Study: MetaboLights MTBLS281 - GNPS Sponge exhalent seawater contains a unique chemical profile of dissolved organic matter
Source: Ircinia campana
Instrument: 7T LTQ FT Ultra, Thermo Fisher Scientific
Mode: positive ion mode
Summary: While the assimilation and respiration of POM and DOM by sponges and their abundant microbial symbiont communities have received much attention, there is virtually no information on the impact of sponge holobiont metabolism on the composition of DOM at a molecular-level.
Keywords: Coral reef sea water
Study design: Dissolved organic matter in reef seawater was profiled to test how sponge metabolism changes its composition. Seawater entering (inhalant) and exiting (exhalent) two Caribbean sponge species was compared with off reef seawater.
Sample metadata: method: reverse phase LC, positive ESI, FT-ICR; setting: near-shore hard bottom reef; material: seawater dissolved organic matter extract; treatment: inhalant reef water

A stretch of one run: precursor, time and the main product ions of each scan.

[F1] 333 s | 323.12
strong (>30%): 305.136
medium (5-30%): 306.082 293.152 287.062 279.110 276.991 262.984 261.071
weak (<5%): 304.356 295.080 291.059 278.009 275.091 262.043 259.148 245.138 192.135 166.164

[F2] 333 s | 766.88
strong (>30%): 749.003 748.087 731.182 722.244
medium (5-30%): 747.579 730.143 723.367 721.300 705.191 704.179 702.232 687.903 686.205 671.623 650.261 524.697 394.310 296.890

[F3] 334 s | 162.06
strong (>30%): 119.895
medium (5-30%): 153.110 144.088
weak (<5%): 147.142 144.915 137.861 133.931 132.095 120.897 116.023

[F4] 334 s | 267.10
strong (>30%): 249.124
medium (5-30%): 250.131 237.191 231.114 223.105 221.147 207.139 205.189
weak (<5%): 239.143 225.170 222.144 219.201 208.028 206.101 203.032 196.239 177.018 166.012

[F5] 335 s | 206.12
strong (>30%): 188.065 178.003 159.992
medium (5-30%): 191.073 189.101 176.008 164.038 163.005 161.977 161.062 150.011 146.157 144.962 135.956
weak (<5%): 182.030 177.104 146.949 132.091

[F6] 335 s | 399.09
strong (>30%): 381.130
medium (5-30%): 382.079 380.205 363.042 355.082 353.013
weak (<5%): 389.752 371.086 369.259 368.057 367.204 362.127 354.129 352.228 338.975 336.834 334.994 317.166

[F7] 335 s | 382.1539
strong (>30%): 364.119
medium (5-30%): 365.058 352.186 346.081 338.120 336.109 322.128 320.258
weak (<5%): 373.279 354.184 349.992 346.871 319.072 318.091 302.123 278.201

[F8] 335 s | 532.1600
strong (>30%): 515.112 514.172 497.022
medium (5-30%): 523.059 513.245 502.142 496.172 488.254 487.126 486.057 478.977 471.199 470.169
weak (<5%): 478.238 468.886 468.240 452.328 451.090

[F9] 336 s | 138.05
strong (>30%): 120.048 109.952 95.862
medium (5-30%): 120.981 111.074 108.978 98.118 96.939 95.004 83.001 82.080
weak (<5%): 122.959 99.915 94.041 59.955

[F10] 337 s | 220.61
strong (>30%): 203.076 202.047
medium (5-30%): 212.167 205.105 204.077 193.056 192.081 191.062 179.022 177.970 177.028 175.951 174.950 174.054 160.162
weak (<5%): 164.000 134.989 99.931

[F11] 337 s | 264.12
strong (>30%): 246.080
medium (5-30%): 247.140 236.068 234.178 227.954 221.000 220.119 218.080 206.110 204.052 202.099 190.089 178.068
weak (<5%): 234.979 222.240 219.172 215.198 176.036

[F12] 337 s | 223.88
strong (>30%): 206.053 205.018 178.086
medium (5-30%): 209.147 207.008 196.025 195.032 194.009 193.062 192.044 181.974 181.116 180.055 179.016 177.064 165.134 164.046 163.085

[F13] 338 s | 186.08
strong (>30%): 167.948 126.995
medium (5-30%): 168.967 157.947 143.989 142.012 139.918 125.955 111.974
weak (<5%): 177.088 155.845 150.019 141.010 137.983 129.979 114.136 87.991 59.917

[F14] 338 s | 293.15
strong (>30%): 275.059
medium (5-30%): 276.067 274.192 265.136 263.168 257.044 249.052 248.067 247.074 233.065 231.116 205.026
weak (<5%): 264.175 246.125 234.234 232.150 219.195 206.151

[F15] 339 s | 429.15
strong (>30%): 411.122
medium (5-30%): 412.064 410.209 399.196 394.084 393.003 385.223 384.141 383.092 367.249 365.059
weak (<5%): 400.059 398.341 392.356 386.216 370.120 369.113 331.098

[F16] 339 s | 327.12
strong (>30%): 309.074
medium (5-30%): 310.117 308.159 291.079 283.096 281.121 267.074
weak (<5%): 299.052 295.058 284.175 282.022 270.143 269.027 268.231 266.200 265.029 263.115 251.064

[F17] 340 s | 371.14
strong (>30%): 353.036 352.218
medium (5-30%): 354.147 341.144 334.986 327.134 326.201 325.127
weak (<5%): 362.043 342.256 335.909 334.141 324.127 311.100 310.072 308.079 306.940 267.141

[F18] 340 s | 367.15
strong (>30%): 349.017
medium (5-30%): 350.040 348.185 331.074 323.035 322.169 321.039 320.207 305.137
weak (<5%): 339.055 338.152 337.131 336.217 332.065 307.056 306.192 303.033 220.167

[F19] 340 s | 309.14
strong (>30%): 291.110
medium (5-30%): 292.187 290.271 279.060 273.048 265.096 264.102 263.074 262.277 247.050
weak (<5%): 281.190 280.079 277.125 249.217 248.150 246.079 244.953 204.119

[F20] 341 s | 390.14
strong (>30%): 373.056 372.084
medium (5-30%): 355.083 354.109 346.115 345.196 344.184 330.156 328.116 286.225 232.122
weak (<5%): 362.146 360.155 331.122 318.123 316.208 310.273 308.355

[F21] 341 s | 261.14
strong (>30%): 244.064 243.060 219.033 132.026
medium (5-30%): 242.170 233.129 217.073 216.103 215.107 205.078 204.138 202.156 199.118 198.071 85.869
weak (<5%): 240.300 231.079 218.127

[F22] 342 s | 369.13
strong (>30%): 351.054
medium (5-30%): 352.067 350.084 333.187 325.156 324.121 323.091 307.159 266.088 261.136
weak (<5%): 339.155 338.067 322.144 310.171 309.117 305.114 237.160 168.145

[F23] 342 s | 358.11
strong (>30%): 341.052 340.118
medium (5-30%): 339.110 322.988 322.104 314.124 313.170 312.091
weak (<5%): 348.804 330.207 328.054 327.186 321.072 311.158 298.090 297.071 296.160 294.232

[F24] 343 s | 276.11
strong (>30%): 258.095
medium (5-30%): 259.000 257.045 248.064 246.153 241.031 240.068 232.251 230.145 217.145 216.259 214.107
weak (<5%): 244.082 234.260 231.190 190.089 174.039 172.098

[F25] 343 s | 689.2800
strong (>30%): 671.142
medium (5-30%): 677.282 672.602 671.967 670.323 666.728 653.308 645.231 644.486 643.390 628.204 627.229 609.203 605.194 591.222 568.563 541.310 464.799

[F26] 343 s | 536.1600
strong (>30%): 518.184
medium (5-30%): 519.126 517.238 500.959 499.991 492.051 491.117 490.097 474.994 474.145
weak (<5%): 509.068 508.245 506.390 483.209 457.116 456.218 401.026 360.330

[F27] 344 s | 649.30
strong (>30%): 632.055 631.113
medium (5-30%): 613.098 606.205 595.120 561.487 548.747 476.937 392.789
weak (<5%): 640.825 639.741 565.970 560.161 389.235 351.037 325.996 304.262 299.118

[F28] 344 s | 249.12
strong (>30%): 231.067 203.088
medium (5-30%): 232.055 230.059 219.049 207.045 204.996 204.132 190.111 189.000 188.037
weak (<5%): 221.141 220.093 213.045 206.103 186.054 175.027 161.100

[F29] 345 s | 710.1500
strong (>30%): 692.107
medium (5-30%): 701.383 693.410 692.853 691.235 680.570 679.246 675.027 674.299 673.455 667.312 665.362 656.890 653.271 648.238 620.225 404.322 382.190

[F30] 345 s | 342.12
strong (>30%): 324.071
medium (5-30%): 325.116 323.165 307.044 306.090 298.163 296.071 282.100
weak (<5%): 314.114 312.113 311.231 297.246 281.233 280.250 279.063 278.077 268.096 180.055

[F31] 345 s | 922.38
strong (>30%): 719.305
medium (5-30%): 904.385 630.163 391.143
weak (<5%): 903.689 701.131 534.091 445.170 406.272 302.149

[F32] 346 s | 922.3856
strong (>30%): 719.215
medium (5-30%): 905.034 720.240 630.127 534.113 391.014 302.166
weak (<5%): 892.082 879.360 631.224 445.008

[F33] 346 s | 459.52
strong (>30%): 442.140 441.062
medium (5-30%): 443.079 428.978 424.800 423.996 422.953 416.146 415.066 414.050 413.053 398.155 397.077
weak (<5%): 432.093 412.291 395.133 378.127 377.089

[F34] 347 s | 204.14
strong (>30%): 186.970 186.011 168.044 125.961
medium (5-30%): 189.149 175.990 172.081 162.066 161.024 160.043 158.032 154.126 148.067 144.005 100.011
weak (<5%): 194.969 174.203 138.105

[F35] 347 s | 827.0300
strong (>30%): 809.186 808.359 807.843
medium (5-30%): 797.149 790.110 783.004 782.191 781.486 764.341 746.207 744.422 742.066 717.721 512.159 471.509 455.115 419.233 401.076

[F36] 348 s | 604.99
strong (>30%): 587.072 586.122 569.007
medium (5-30%): 588.189 574.386 572.581 568.135 561.017 560.246 559.180 558.102 556.992 550.905 543.053 542.117 476.356 442.132
weak (<5%): 595.346

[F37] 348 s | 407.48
strong (>30%): 390.065 389.074
medium (5-30%): 390.911 377.158 372.048 371.091 364.095 363.124 362.132 361.025 348.236
weak (<5%): 380.132 378.185 347.211 346.250 345.039 343.136 325.235

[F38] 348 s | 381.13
strong (>30%): 363.045
medium (5-30%): 364.095 351.169 345.153 337.255 335.144 321.109 319.226
weak (<5%): 362.361 353.145 349.064 338.044 336.187 320.351 317.038

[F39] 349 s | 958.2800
strong (>30%): 939.406 916.906 876.766 730.783
medium (5-30%): 940.261 924.247 922.332 920.035 911.182 885.961 862.263 842.246 770.618 766.727 699.165 649.359 647.254 477.376

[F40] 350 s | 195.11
strong (>30%): 177.016 151.046
medium (5-30%): 177.924 166.955 152.996 149.036 137.990 135.063 133.016 107.933 88.892
weak (<5%): 186.103 176.068 163.114 154.055 152.102 139.019 109.072

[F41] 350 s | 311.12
strong (>30%): 293.102
medium (5-30%): 293.972 283.004 281.078 275.070 267.133 265.101 251.151
weak (<5%): 292.073 279.343 275.864 266.187 249.177 247.249 239.248 223.228 221.190 198.168

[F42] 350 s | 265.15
strong (>30%): 247.051 221.117
medium (5-30%): 248.001 237.156 235.089 229.093 219.097 217.043 205.090
weak (<5%): 233.010 223.068 220.057 205.985 204.062 203.092 194.249 175.852 173.976

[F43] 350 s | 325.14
strong (>30%): 307.060 268.137
medium (5-30%): 308.013 295.141 289.096 281.135 279.150 269.199 265.147 261.035
weak (<5%): 306.222 297.172 280.117 277.174 264.088 263.098 251.078 235.119

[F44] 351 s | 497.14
strong (>30%): 479.073
medium (5-30%): 488.373 480.039 461.053 453.225 451.118 435.132 433.085
weak (<5%): 478.278 467.182 462.004 451.951 443.885 437.168 416.982 414.904 399.100

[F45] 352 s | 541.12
strong (>30%): 523.082 522.174
medium (5-30%): 524.027 510.077 506.088 504.976 497.116 496.118 495.066 487.064 479.162 478.394 453.067
weak (<5%): 531.661 511.113 481.318 477.292 460.308

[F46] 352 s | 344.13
strong (>30%): 326.057
medium (5-30%): 327.043 325.181 314.146 309.112 308.074 300.171 299.155 298.053
weak (<5%): 316.309 301.172 284.115 283.221 282.185 279.972 272.026 256.187

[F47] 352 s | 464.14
strong (>30%): 446.055 445.180
medium (5-30%): 447.176 434.133 429.050 428.155 427.002 420.087 419.144 418.163 417.137 404.197 403.139 402.123 401.186 400.061
weak (<5%): 454.684 433.184

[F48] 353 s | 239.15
strong (>30%): 220.982 132.981 88.891
medium (5-30%): 221.999 211.100 203.059 195.017 193.137 179.094 177.013 151.044
weak (<5%): 209.058 197.022 194.069 183.005 175.172 166.120 165.105

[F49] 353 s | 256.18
strong (>30%): 238.996 238.066
medium (5-30%): 237.063 220.060 212.109 210.187 196.177 184.123
weak (<5%): 228.088 227.015 226.072 213.074 211.022 209.120 198.198 195.109 182.104 178.073

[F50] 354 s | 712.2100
strong (>30%): 694.085
medium (5-30%): 695.778 695.163 693.420 676.280 668.156 663.780 640.924 633.220 524.109 508.294 470.664
weak (<5%): 677.087 659.113 620.044 613.993 589.032 465.556

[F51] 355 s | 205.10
strong (>30%): 188.005
medium (5-30%): 187.074 176.996
weak (<5%): 162.964 159.004 130.094

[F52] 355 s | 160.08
strong (>30%): 141.971
medium (5-30%): 145.053 130.138 127.981 118.978 117.850 116.835 114.059 100.068 98.130
weak (<5%): 132.982 132.117 124.979 115.097 101.914 87.979 74.049

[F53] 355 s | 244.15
strong (>30%): 226.039 169.983
medium (5-30%): 234.988 227.049 216.045 208.111 198.008
weak (<5%): 201.961 201.148 200.140 152.038

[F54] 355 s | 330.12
strong (>30%): 312.940 312.065
medium (5-30%): 311.149 294.978 293.993 286.144 284.150 268.095
weak (<5%): 302.201 300.236 285.053 282.163 271.185 270.260 266.057 256.072 249.984

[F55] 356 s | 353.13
strong (>30%): 335.136
medium (5-30%): 336.060 334.128 323.140 317.084 309.113 308.028 307.032 291.130
weak (<5%): 324.227 318.079 310.212 306.161 305.078 293.044 292.097 289.118 261.286

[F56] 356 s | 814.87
strong (>30%): 797.260 796.055
medium (5-30%): 796.755 794.129 785.595 782.492 779.118 771.511 770.154 767.548 761.135 760.093 752.755 735.395 707.127 669.228 645.338 582.282

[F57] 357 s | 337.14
strong (>30%): 319.074
medium (5-30%): 320.145 307.075 301.094 293.123 291.021 277.051 275.090
weak (<5%): 318.302 309.032 295.018 291.981 289.077 276.174 274.133 273.100 263.233 249.199

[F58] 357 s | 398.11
strong (>30%): 380.126
medium (5-30%): 381.004 379.255 368.064 362.999 362.056 354.263 352.134 338.184 336.129 266.106
weak (<5%): 398.111 370.160 368.976 353.152 334.065 323.675 310.270

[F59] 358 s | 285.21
strong (>30%): 267.041 240.085 239.100
medium (5-30%): 268.051 257.104 249.008 243.100 241.111
weak (<5%): 255.187 252.948 250.054 242.095 226.269 224.036 222.923 221.156 210.094 209.192

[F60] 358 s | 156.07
strong (>30%): 137.977 113.950
medium (5-30%): 139.011 128.910 128.045 109.921 95.973 85.939 83.929
weak (<5%): 146.997 126.144 114.898 112.075 111.045 100.038 97.936 96.897 71.981

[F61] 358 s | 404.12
strong (>30%): 387.022 386.083
medium (5-30%): 385.210 374.217 369.056 368.196 360.282 359.073 358.083 342.092 267.236
weak (<5%): 376.285 351.232 350.123 344.199 341.165 340.144 324.094

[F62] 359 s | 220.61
strong (>30%): 203.106 201.964
medium (5-30%): 204.976 203.995 193.011 192.019 191.089 190.112 179.015 177.980 176.996 176.036 175.036 173.993 164.033 161.127 159.946 150.066

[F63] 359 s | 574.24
strong (>30%): 494.202
medium (5-30%): 557.146 556.210 543.113 538.092
weak (<5%): 555.634 539.081 530.263 512.234

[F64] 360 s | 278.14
strong (>30%): 260.111
medium (5-30%): 261.122 250.094 248.046 242.041 234.121 232.995 232.120 219.162 218.201 216.142 214.092 207.081
weak (<5%): 246.183 235.041 231.129 204.056 190.052

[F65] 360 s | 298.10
strong (>30%): 280.078 279.150 135.948
medium (5-30%): 298.101 280.954 262.077 254.122 253.042 252.062 251.122 238.057 162.995
weak (<5%): 270.216 261.179 239.093 236.093 224.094 209.075

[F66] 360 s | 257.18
strong (>30%): 240.071 239.057
medium (5-30%): 247.974 241.948 238.190 229.111 221.068 213.121 212.091 211.088 198.051 197.002 195.901 193.056
weak (<5%): 248.726 227.090 215.144 214.044

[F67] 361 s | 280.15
strong (>30%): 262.111 215.022
medium (5-30%): 263.026 252.137 250.234 248.107 244.121 236.129 234.126 220.026 212.067 165.126
weak (<5%): 261.144 235.121 218.138 202.124 201.105 194.082

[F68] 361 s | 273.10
strong (>30%): 255.036
medium (5-30%): 263.710 256.170 254.182 245.199 243.249 237.075 229.200 228.071 226.974 226.192 213.090 212.098 210.957
weak (<5%): 244.119 231.076 214.150 201.149

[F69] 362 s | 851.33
strong (>30%): 833.118
medium (5-30%): 836.305 834.311 832.116 810.435 807.179 805.133 794.215 788.764 745.236 737.467 722.406 702.214 691.566 683.468 587.732 512.243 490.482

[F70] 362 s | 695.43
strong (>30%): 678.188 677.073
medium (5-30%): 671.668 666.028 665.049 659.000 654.993 651.254 636.769 633.296 615.135 606.095 605.329 323.011 308.935 231.016
weak (<5%): 634.483 469.452

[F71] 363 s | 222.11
strong (>30%): 204.068
medium (5-30%): 203.101 178.054 176.035 147.975
weak (<5%): 212.860 207.252 204.995 194.103 180.117 162.013

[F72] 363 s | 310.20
strong (>30%): 292.122
medium (5-30%): 293.088 282.069 280.160 274.194 266.146 264.162 262.991 250.153 248.090 246.284
weak (<5%): 275.054 265.083 249.010 236.125 234.266 221.941 124.003

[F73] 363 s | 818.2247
strong (>30%): 800.040 781.852 774.107
medium (5-30%): 806.407 788.187 756.250 746.306 730.187 729.610 671.250 563.301 495.069 458.376 427.855 422.264 383.299 378.209 331.901

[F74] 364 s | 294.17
strong (>30%): 276.144
medium (5-30%): 277.066 275.169 266.091 264.074 258.083 250.065 248.051 234.099 232.199 230.144
weak (<5%): 262.103 252.174 251.145 248.993 235.207 233.106 220.158
